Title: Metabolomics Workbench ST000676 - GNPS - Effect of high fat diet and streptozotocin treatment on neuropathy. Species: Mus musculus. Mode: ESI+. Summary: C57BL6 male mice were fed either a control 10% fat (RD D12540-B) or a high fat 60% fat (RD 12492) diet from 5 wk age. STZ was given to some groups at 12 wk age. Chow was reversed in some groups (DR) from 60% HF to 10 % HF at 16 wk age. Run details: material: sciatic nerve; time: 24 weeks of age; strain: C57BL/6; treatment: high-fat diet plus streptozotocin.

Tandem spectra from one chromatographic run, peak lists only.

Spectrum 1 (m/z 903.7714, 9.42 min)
strong (>30%): 845.6777 903.7679
weak (<5%): 184.0716 588.5054 589.5255 590.5157 602.5062 602.5342 603.4927 604.5043 604.5410 606.5132 618.5106 717.6782 718.6575 816.6389 844.6682 844.7102 885.7808 886.7400 886.7841 894.6911

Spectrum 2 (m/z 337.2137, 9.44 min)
strong (>30%): 59.0625 337.2128
medium (5-30%): 279.0991

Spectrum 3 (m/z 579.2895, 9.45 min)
strong (>30%): 301.1403
medium (5-30%): 579.2881

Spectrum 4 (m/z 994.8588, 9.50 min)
strong (>30%): 976.8438 994.8544
medium (5-30%): 550.5573 568.5615
weak (<5%): 264.2708 427.3058 530.5272 548.5378 566.5434 575.5572 576.5709 578.5796 594.5694 596.5811 596.6098 622.5842 716.6130 909.7025 912.7052 936.7365 976.9236 991.6643

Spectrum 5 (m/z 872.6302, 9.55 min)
strong (>30%): 184.0727
medium (5-30%): 608.4599 687.6262 869.9255
weak (<5%): 124.9994

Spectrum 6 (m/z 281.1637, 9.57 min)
strong (>30%): 149.0226 150.0266 151.0279
medium (5-30%): 206.0890 207.0907 281.1637
weak (<5%): 65.0418 93.0331 94.0385 121.0297 122.0316 123.0331 205.0855

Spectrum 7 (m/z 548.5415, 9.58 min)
strong (>30%): 531.5152 548.5344
medium (5-30%): 243.2163 261.2250 264.2642 271.2395 289.2461 289.2635 307.2637 475.4103 530.5284 531.3950
weak (<5%): 131.0852 135.1140 149.0544 159.1167 163.1112 167.0668 252.2717 282.2786 419.3624 419.3961

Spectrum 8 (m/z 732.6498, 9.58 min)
strong (>30%): 184.0731 283.2278 475.3789 503.4098 505.4274
medium (5-30%): 203.1802 212.2357 255.1960 285.2443 295.2296 339.2879 340.2957 477.4037 477.4305 479.4398 487.4186 489.4348 517.4565 531.4391 533.4645 591.5405 715.6177

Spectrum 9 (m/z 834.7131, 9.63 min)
strong (>30%): 577.5182 834.7062
medium (5-30%): 575.5025 603.5309
weak (<5%): 88.1129 184.0737 489.4269 523.4650 535.4441 549.4871 561.4532 579.4530 605.4621 605.5474 607.4730 817.6851

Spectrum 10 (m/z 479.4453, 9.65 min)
strong (>30%): 479.4420
medium (5-30%): 88.1132 89.1168
weak (<5%): 57.0384 57.0728 71.0868 83.0838 85.1015 97.1042 111.1182

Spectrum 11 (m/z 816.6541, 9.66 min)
strong (>30%): 517.4227 519.4374 545.4538 573.4850 599.5002 601.5155 799.6780
medium (5-30%): 184.0721 263.2356 521.4539 543.4398 547.4698 571.4706 575.4999 781.6672 814.0986
weak (<5%): 245.2250 261.2194 311.2562 337.2736 491.4074 627.5328

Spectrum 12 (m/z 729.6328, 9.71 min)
strong (>30%): 729.6288
medium (5-30%): 339.2865 340.2925 390.2766 391.2775 588.5481
weak (<5%): 264.2619 265.2527 292.3079 305.2743 462.2985 631.5626 711.5565 711.5984 727.2233

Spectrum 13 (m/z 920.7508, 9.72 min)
strong (>30%): 601.5155 603.5319 605.5443 885.7885
medium (5-30%): 575.5035 604.5356 619.5255 620.5329 621.5374 903.8019
weak (<5%): 467.3695 491.3694 577.5120 598.4896 599.4885 623.4988 624.5046 735.6344 737.6366 764.6409 861.6276 867.7730

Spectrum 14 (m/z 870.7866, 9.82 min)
strong (>30%): 572.4745 573.4802 574.4894 575.4934 598.4907 599.4949 853.7184
medium (5-30%): 184.0731 261.2207 570.4581 571.4698 597.4845 600.5057 601.5100 603.5273 835.7074 867.9613
weak (<5%): 262.2246 263.2351 596.4717 602.5197 852.7119

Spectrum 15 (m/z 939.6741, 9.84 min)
strong (>30%): 939.6851
medium (5-30%): 88.1129
weak (<5%): 89.1157 577.5158 578.5213 602.5118 627.5403 628.5123 873.6833 880.6305 880.7299 922.7387 936.6788 936.7593

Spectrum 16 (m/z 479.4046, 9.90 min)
strong (>30%): 88.1128
medium (5-30%): 89.1159
weak (<5%): 444.2759

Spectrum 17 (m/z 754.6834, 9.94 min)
strong (>30%): 481.4275 754.6848
medium (5-30%): 467.4063 495.4381 509.4429 509.4637 537.4789 551.5004 565.5217 719.6816
weak (<5%): 339.3069 340.3009 341.3003 453.3962 454.4364 455.4236 455.4518 523.4700 574.5461 579.5277 592.5493 719.6539

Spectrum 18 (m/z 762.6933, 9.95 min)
strong (>30%): 184.0721 507.4752 519.4767 762.6913
medium (5-30%): 185.0748 489.4305 491.4447 503.4109 533.4500 745.6637
weak (<5%): 186.0744 203.1803 221.1908 283.2235 311.2575 313.2733 505.4263 517.4589 525.4927 531.4466 533.4729 547.4843

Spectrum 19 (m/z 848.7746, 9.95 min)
strong (>30%): 548.4702 549.4764 550.4802 551.4835 574.4861 575.4918 576.4949 577.4985 602.5113 603.5137 831.7216
medium (5-30%): 546.4581 547.4628 552.4978 553.5012 573.4826 578.5134 600.5066 601.5054 604.5289 605.5291 813.7077

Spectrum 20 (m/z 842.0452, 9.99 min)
strong (>30%): 184.0727
medium (5-30%): 125.0002 520.4619 523.4866 547.4841 569.4547 571.6718 575.4787 575.5054 586.5312 599.4954 657.5872 823.6835 823.7208
weak (<5%): 495.4437 545.4567 549.4955 599.5117 687.6228

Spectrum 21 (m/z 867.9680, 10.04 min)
strong (>30%): 523.4725 623.5122
medium (5-30%): 88.1118 184.0736 311.2329 577.5129 594.5226 595.4664 595.4910 683.5940 684.6053 850.7231 851.6964 851.7331
weak (<5%): 116.1410 211.2047 547.4494 564.8148 597.4888 682.5686 835.7036 850.7542

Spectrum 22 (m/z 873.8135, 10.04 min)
strong (>30%): 184.0732 573.4826 574.4908 575.4958 576.5016 577.5102 578.5128 599.4965 600.5013 601.5112 602.5167 856.7401
medium (5-30%): 185.0759 572.4756 598.4909 603.5256 604.5314 838.7288 870.9518
weak (<5%): 262.2251 263.2329 855.7380

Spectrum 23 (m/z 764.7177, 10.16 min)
strong (>30%): 491.4449 509.4926 519.4749 764.7097
medium (5-30%): 505.4224 533.4456 547.5017 623.5061
weak (<5%): 102.1281 184.0748 185.0791 203.1807 221.1893 285.2414 491.3810 507.4193 521.4805 527.5110 549.4879 649.5072 747.6666 747.6924

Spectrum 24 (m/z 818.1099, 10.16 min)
strong (>30%): 184.0714
medium (5-30%): 185.0755 505.5150 519.4327 547.4559 573.4725 633.5671 730.5758 730.6036
weak (<5%): 185.0865 186.0787 519.4448 545.4589 547.4302 575.4853 589.5504 603.5599 815.1029

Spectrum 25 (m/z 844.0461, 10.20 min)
strong (>30%): 184.0739 826.7241
medium (5-30%): 185.0733 547.4557 571.4624 573.4732 577.5198 577.5383 599.5209 601.5158 601.5495 603.5433 659.5886 659.6284 703.6495 825.7423
weak (<5%): 547.4772

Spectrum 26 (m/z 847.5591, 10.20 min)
strong (>30%): 548.4745 549.4869 550.4902 573.4868 574.4902 575.5020 576.5048 602.5222
medium (5-30%): 547.4716 551.5028 552.5059 577.5187 578.5221 601.5189 604.5357 812.7196 830.7288
weak (<5%): 261.2216 263.2372 313.2726 603.5263 845.0519

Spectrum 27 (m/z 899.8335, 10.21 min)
strong (>30%): 599.5011 600.5049 601.5161 602.5196 882.7595
medium (5-30%): 263.2373 337.2737 339.2895 603.5369 604.5326 628.5371 864.7508 896.9164
weak (<5%): 245.2269 261.2218 264.2412 265.2529 319.2637 340.2927 574.4915 576.5046 881.7544

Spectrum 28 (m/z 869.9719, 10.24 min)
strong (>30%): 184.0724 575.5026 599.5106
medium (5-30%): 125.0012 524.4765 524.4862 571.4951 572.4530 573.4775 574.5081 587.4883 587.5174 598.4899 602.5037 684.5962 685.6457 852.7009
weak (<5%): 185.0757

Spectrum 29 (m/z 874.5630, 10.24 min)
strong (>30%): 574.4901 575.4975 576.5048 577.5085 600.5054 601.5097 603.5256 857.7489
medium (5-30%): 573.4861 578.5204 579.5240 599.5031 602.5209 839.7359 856.7462 871.9848
weak (<5%): 261.2206 263.2355 264.2395 604.5375 605.5416 689.6430

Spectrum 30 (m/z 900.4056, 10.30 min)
strong (>30%): 599.5014 600.5049 601.5131 602.5198 603.5266 604.5366 882.7605 883.7641
medium (5-30%): 575.5021 576.5056 577.5109 598.4904 605.5398 626.5211 627.5269 864.7507 865.7537
weak (<5%): 261.2212 263.2363 339.2886 578.5215 625.5185

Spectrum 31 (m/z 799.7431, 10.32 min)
strong (>30%): 525.4756 799.7450
medium (5-30%): 524.4705 526.4786 552.5053 553.5108 554.5090
weak (<5%): 184.0716 497.4488 498.4570 523.4691 551.5026 581.5485 619.6252 781.6521 781.6809

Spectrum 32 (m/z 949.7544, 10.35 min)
strong (>30%): 603.5341 604.5383 650.5203
medium (5-30%): 311.2376 602.5217 648.5057 649.5179 652.5337 932.7782
weak (<5%): 265.2530 293.2269 294.2299 312.2407 339.2899 340.2918 601.5187 628.5350 647.5051 651.5350 676.5383 914.7715 946.7707

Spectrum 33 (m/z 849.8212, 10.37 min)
strong (>30%): 549.4858 550.4888 551.5005 552.5040 575.5004 576.5045 577.5159 578.5187
medium (5-30%): 263.2370 603.5343 604.5372 832.7468 847.0646
weak (<5%): 239.2366 264.2401 265.2527 313.2744 314.2772 547.4714 548.4753 574.6726 814.7314

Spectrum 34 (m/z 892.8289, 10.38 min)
strong (>30%): 892.8204
medium (5-30%): 88.1129 576.5023
weak (<5%): 59.0652 88.0773 549.4817 550.4858 551.5090 552.4947 552.5236 575.5036 577.5256 578.5132 578.5339 579.5309 592.5150 601.5261 619.4925 827.6464 832.7344 832.7684 857.7551

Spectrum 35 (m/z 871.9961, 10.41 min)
strong (>30%): 184.0720
medium (5-30%): 185.0753 572.4954 573.4693 573.5039 574.4874 574.5195 575.4845 575.5126 577.5298 599.4832 600.5157 603.5350 609.4596 686.5942 686.6386 687.6117 854.6982 854.7557
weak (<5%): 854.7198

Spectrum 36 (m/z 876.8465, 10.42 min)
strong (>30%): 575.5013 576.5048 577.5090 578.5198 579.5231 601.5184 602.5209 603.5240 859.7654
medium (5-30%): 263.2367 264.2402 574.4899 604.5372 605.5399 841.7542 873.9943
weak (<5%): 265.2494 266.2554 313.2728 314.2769 339.2876 340.2920

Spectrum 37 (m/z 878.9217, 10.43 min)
strong (>30%): 577.5091 578.5147 579.5201 580.5291 581.5299 603.5238 604.5287 605.5333
medium (5-30%): 575.5008 576.5049 602.5247 606.5443 607.5461 861.7740
weak (<5%): 264.2415 843.7588

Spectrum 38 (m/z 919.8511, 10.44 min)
strong (>30%): 614.8918 919.8478
medium (5-30%): 88.1123 613.8889 615.8990
weak (<5%): 89.1163 576.5101 578.5350 603.5126 603.5282 612.8832 832.6002 841.7613 859.7326 859.7744 879.7185 879.7465 884.7429 884.7831

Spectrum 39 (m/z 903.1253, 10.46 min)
strong (>30%): 601.5148 602.5194 603.5234 604.5347 605.5378 885.7784
medium (5-30%): 600.5063 629.5417 867.7690 899.9236
weak (<5%): 263.2373 264.2402 265.2513 266.2562 339.2891 340.2930 576.5060 577.5123 578.5214 579.5244 599.5024 628.5364

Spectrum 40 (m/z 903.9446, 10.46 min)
strong (>30%): 601.5151 602.5204 603.5246 604.5295 605.5397 606.5435 886.7839
medium (5-30%): 600.5059 629.5409 630.5447 868.7727
weak (<5%): 263.2368 264.2396 265.2497 266.2550 339.2873 340.2920 577.5112 578.5186 579.5254 885.7768 900.9257

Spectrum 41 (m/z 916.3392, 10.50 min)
strong (>30%): 601.5175 602.5199 603.5238 615.5278 616.5371 617.5457 618.5529 916.3354
medium (5-30%): 589.5178 590.5211 604.5353 611.8784 612.8852 613.8909 619.5551 628.5305 629.5441 630.5516 898.7891 899.7971
weak (<5%): 588.5005 631.5562

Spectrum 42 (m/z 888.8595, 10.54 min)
strong (>30%): 589.5176 591.5328 601.5181 603.5333 871.7754
medium (5-30%): 263.2375 575.5038 577.5187 587.5039 615.5352 617.5498
weak (<5%): 245.2259 265.2526 327.2886 337.2729 339.2897 563.5013 573.4902 605.5491 629.5488 853.7646 885.9628

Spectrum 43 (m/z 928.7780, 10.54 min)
strong (>30%): 603.5325 604.5370 605.5403 628.5369 629.5453 631.5587 911.7976
medium (5-30%): 577.5190 578.5212 579.5239 601.5170 602.5200 606.5532 607.5522 626.5192 627.5300 630.5504 653.5507 654.5524 655.5560 893.7858
weak (<5%): 925.8515

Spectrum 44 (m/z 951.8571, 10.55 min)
strong (>30%): 605.5490 606.5513
medium (5-30%): 311.2367 603.5344 604.5366 649.5154 650.5167 651.5367 652.5361 934.7922
weak (<5%): 293.2271 312.2381 339.2894 341.3019

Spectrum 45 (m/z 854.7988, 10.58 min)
strong (>30%): 580.5266 854.7983
medium (5-30%): 552.5053 553.5104 554.5123 555.5164 578.5240 579.5248 581.5314
weak (<5%): 551.5024 577.5202 578.6782 837.7654 837.8013

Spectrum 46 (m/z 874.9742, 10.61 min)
strong (>30%): 575.5025 577.5185 601.5184
medium (5-30%): 184.0727 603.5328 689.6435 857.7565
weak (<5%): 263.2360 265.2516 573.4890 576.5092 839.7493 871.9906

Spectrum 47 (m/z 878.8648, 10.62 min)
strong (>30%): 576.5063 577.5144 578.5202 579.5235 603.5339 604.5368 605.5396
medium (5-30%): 575.5029 580.5366 581.5398 606.5528 607.5560 861.7816 875.9961
weak (<5%): 239.2368 263.2362 265.2520 266.2556 313.2738 339.2886 340.2931 843.7665

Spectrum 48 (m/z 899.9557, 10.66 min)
strong (>30%): 599.5017 600.5032 601.5171 602.5203 882.7652
medium (5-30%): 184.0727 578.5206 603.5314 604.5388
weak (<5%): 339.2907 576.5052 577.5180 626.5226 864.7542 883.7683

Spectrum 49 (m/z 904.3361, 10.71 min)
strong (>30%): 602.5230 603.5330 604.5372 605.5455 606.5536
medium (5-30%): 601.5196 607.5579 886.7962 887.7998
weak (<5%): 263.2368 265.2532 266.2556 339.2897 576.5079 577.5169 578.5225 629.5486 630.5538 631.5629 868.7859 901.9359

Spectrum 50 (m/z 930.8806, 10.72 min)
strong (>30%): 603.5319 605.5439 629.5457 630.5537 631.5611 633.5739 913.8143
medium (5-30%): 601.5149 602.5226 604.5384 606.5530 607.5567 627.5339 628.5378 632.5703 657.5749 895.8039 927.8651
weak (<5%): 578.5196 579.5252 600.5065 656.5648

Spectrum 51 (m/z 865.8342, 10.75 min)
strong (>30%): 565.5176 566.5219 577.5181 578.5229 591.5346 592.5378
medium (5-30%): 552.5059 563.4991 564.5057 580.5375 606.5543
weak (<5%): 551.5040 579.5366 594.5483 605.5449 848.7784 863.0280

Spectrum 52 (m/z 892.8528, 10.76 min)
strong (>30%): 591.5300 592.5372 593.5406 604.5374 605.5408
medium (5-30%): 576.5051 577.5115 578.5207 579.5246 589.5178 590.5221 594.5504 595.5558 603.5342 606.5502 607.5549 617.5512 618.5522 619.5569 875.7900
weak (<5%): 575.5030 889.9718

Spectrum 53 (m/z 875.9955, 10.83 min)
strong (>30%): 575.5028 576.5047 577.5187 578.5215 601.5159 602.5216
medium (5-30%): 603.5297 604.5352 690.6432 858.7623
weak (<5%): 184.0729 263.2385 574.5034 872.9772

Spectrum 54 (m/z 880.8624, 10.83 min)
strong (>30%): 577.5180 578.5206 579.5249 580.5351 581.5381 606.5518 607.5549
medium (5-30%): 605.5488
weak (<5%): 239.2350 265.2510 266.2548 267.2629 608.5687 609.5716 863.7924 878.0053

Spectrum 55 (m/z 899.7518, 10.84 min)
strong (>30%): 600.5051 601.5182 602.5151 882.7613
medium (5-30%): 184.0741 577.5139 578.5250 599.4978 604.5298 864.7619 883.7927
weak (<5%): 337.2702

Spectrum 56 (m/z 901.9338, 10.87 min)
strong (>30%): 601.5189 602.5228 603.5349 604.5380
medium (5-30%): 184.0729 884.7775
weak (<5%): 263.2361 265.2520 339.2900 599.5029 600.5081 628.5410 866.7674 898.9149

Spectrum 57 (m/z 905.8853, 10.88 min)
strong (>30%): 603.5320 604.5359 605.5472 606.5505 608.5656
medium (5-30%): 265.2526 577.5189 578.5219 607.5690 631.5651 632.5690 888.8092 902.9462
weak (<5%): 263.2371 266.2562 267.2679 339.2891 341.3051 575.5039 576.5062 602.6112 870.7985

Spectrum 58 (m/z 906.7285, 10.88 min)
strong (>30%): 603.5338 604.5369 605.5416 606.5516 607.5555
medium (5-30%): 577.5131 578.5216 579.5266 608.5694 609.5708 632.5685 633.5740 889.8137 903.9414
weak (<5%): 265.2525 266.2558 267.2656 341.3037 342.3073 576.5062 631.5637 871.7988

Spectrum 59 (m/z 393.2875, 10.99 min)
strong (>30%): 149.0221 150.0269 151.0266 393.2923
medium (5-30%): 71.0874 167.0327 168.0350 169.0418 280.1637 281.1684
weak (<5%): 57.0704 58.0743 72.0919 113.1334 114.1307 114.1401 121.0238 122.0335 263.1495 279.1727 315.9352 348.3237

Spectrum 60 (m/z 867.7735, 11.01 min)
strong (>30%): 867.7825
medium (5-30%): 579.5336 580.5368
weak (<5%): 808.5897
